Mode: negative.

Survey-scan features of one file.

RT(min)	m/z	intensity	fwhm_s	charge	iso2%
9.67	159.872	1.1e1	10	-	-
9.67	501.131	3.0e0	6	-	-
9.68	118.933	1.0e1	7	-	-
9.68	164.837	9.0e0	4	-	-
9.69	145.931	1.2e1	11	-	-
9.71	127.871	2.5e1	8	-	-
9.71	178.978	1.0e1	5	-	-
9.71	151.874	6.2e0	8	-	-
9.71	210.954	2.0e0	5	-	-
9.72	141.863	1.1e1	4	-	-
9.72	205.845	9.1e0	7	-	-
9.72	170.841	8.2e0	6	-	-
9.72	168.987	8.1e0	4	-	-
9.72	207.831	8.1e0	4	-	-
9.72	125.923	1.3e1	5	-	-
9.72	118.996	8.1e0	6	-	-
9.72	153.865	5.1e0	5	-	-
9.73	100.928	2.5e1	7	-	-
9.73	405.267	1.8e1	13	-	-
9.73	143.994	4.1e0	2	-	-
9.74	197.802	2.1e1	4	-	-
9.74	104.927	4.1e0	4	-	-
9.75	161.867	1.2e1	4	-	-
9.75	190.836	5.0e0	4	-	-
9.77	183.013	1.3e1	4	-	-
9.77	199.804	1.0e1	5	-	-
9.77	178.867	5.5e0	11	-	-
9.78	195.806	1.6e1	7	-	-
9.78	187.982	8.1e0	4	-	-
9.78	309.160	4.1e0	4	-	-
9.79	582.714	3.0e0	3	-	-
9.80	117.928	2.1e1	10	-	-
9.80	162.977	1.0e1	4	-	-
9.80	205.839	8.5e0	3	-	-
9.80	178.854	7.1e0	3	-	-
9.81	103.923	1.1e1	8	-	-
9.81	208.831	3.0e0	6	-	-
9.82	160.840	1.9e1	8	-	-
9.82	485.265	1.9e1	5	-	-
9.83	168.833	1.1e1	5	-	-
